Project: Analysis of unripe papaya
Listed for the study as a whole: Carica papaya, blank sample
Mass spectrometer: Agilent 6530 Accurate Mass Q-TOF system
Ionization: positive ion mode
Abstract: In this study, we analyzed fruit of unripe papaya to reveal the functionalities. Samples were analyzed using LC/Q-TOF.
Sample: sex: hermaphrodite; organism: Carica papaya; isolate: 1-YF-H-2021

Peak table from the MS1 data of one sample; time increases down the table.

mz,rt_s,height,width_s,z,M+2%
158.004,810,2.1e3,2,-,-
140.956,812,1.4e3,9,-,-
332.135,813,3.1e3,8,-,-
384.249,813,1.6e3,7,-,-
315.108,814,1.3e3,4,-,-
300.098,814,1.9e3,3,-,-
182.974,816,1.4e3,3,-,-
152.039,816,1.4e3,8,-,-
128.951,816,1.3e3,3,-,-
182.979,817,1.4e3,6,-,-
136.062,818,3.6e3,6,-,-
300.094,818,2.3e3,6,-,-
125.986,819,4.2e3,249,-,-
112.008,819,1.8e3,2,-,-
296.170,820,3.4e3,9,-,-
317.098,821,1.6e3,4,-,-
223.989,821,1.5e3,5,-,-
301.124,821,2.7e3,9,1,-
117.091,822,3.2e3,8,-,-
301.127,822,3.1e3,2,1,-
128.025,822,1.3e3,14,-,-
317.101,823,1.5e3,4,-,-
206.100,824,3.2e3,7,-,-
209.092,824,1.3e3,5,-,-
96.962,825,1.3e3,19,-,-
189.073,826,1.8e3,8,-,-
209.090,826,1.4e3,2,-,-
168.050,828,3.2e3,30,-,-
313.213,828,1.3e3,2,-,-
130.965,828,1.7e3,34,-,-
112.006,830,2.1e3,108,-,-
158.002,831,2.0e3,29,-,-
121.051,831,1.9e3,2,-,-
313.212,832,1.9e3,6,-,-
149.952,834,2.7e3,161,-,-
140.954,836,1.4e3,22,-,-
143.001,837,2.7e3,40,-,-
130.966,838,1.3e3,1,-,-
96.961,838,1.4e3,14,-,-
419.243,839,2.9e3,2,-,-
223.989,842,1.3e3,13,-,-
130.965,844,1.6e3,29,-,-
135.102,845,1.7e3,13,-,-
218.103,845,2.4e3,7,-,-
140.956,846,1.7e3,8,-,-
420.250,849,1.7e3,5,-,-
140.954,849,1.5e3,14,-,-
418.402,849,1.4e3,2,-,-
223.988,849,1.7e3,9,-,-
122.964,850,2.2e3,107,-,-
143.000,851,2.2e3,9,-,-
580.298,852,1.4e3,4,-,-
122.962,854,1.7e3,4,-,-
135.101,854,1.7e3,40,-,-
59.050,855,2.9e3,36,-,-
223.987,855,1.5e3,4,-,-
117.091,856,1.3e3,23,-,-
182.972,857,1.3e3,4,-,-
151.949,857,1.9e3,3,-,-
158.002,859,1.9e3,20,-,-
256.189,862,1.5e3,3,-,-
182.974,862,1.4e3,8,-,-
128.950,862,1.3e3,3,-,-
157.999,863,1.6e3,2,-,-
140.953,864,1.3e3,7,-,-
223.988,865,1.4e3,7,-,-
140.953,868,1.4e3,12,-,-
223.987,870,1.3e3,4,-,-
128.025,870,1.3e3,41,-,-
182.971,873,1.3e3,2,-,-
223.986,874,1.4e3,3,-,-
419.244,874,3.9e3,14,-,-
182.976,875,1.4e3,5,-,-
143.000,875,2.3e3,15,-,-
223.989,877,1.3e3,7,-,-
158.001,877,2.0e3,48,-,-
223.987,884,1.5e3,8,-,-
66.019,887,1.3e3,14,-,-
272.188,888,1.3e3,2,-,-
140.953,890,1.3e3,13,-,-
130.964,891,1.3e3,8,-,-
365.116,893,1.3e3,5,-,-
163.073,893,1.6e3,4,-,-
360.164,894,1.5e3,5,-,-
143.001,895,2.4e3,74,-,-
182.970,896,1.7e3,10,-,-
206.642,896,1.4e3,6,-,-
419.245,897,2.7e3,8,-,-
128.024,898,1.3e3,16,-,-
223.987,899,1.6e3,31,-,-
151.949,900,1.7e3,32,-,-
182.971,901,1.3e3,2,-,-
312.164,902,4.0e3,5,-,-
307.079,902,2.8e3,5,-,-
158.963,910,3.8e3,10,-,-
130.963,910,1.3e3,12,-,-
140.952,911,1.6e3,9,-,-
149.044,913,1.8e3,34,-,-
182.975,914,1.3e3,2,-,-
327.227,915,1.6e3,7,-,-
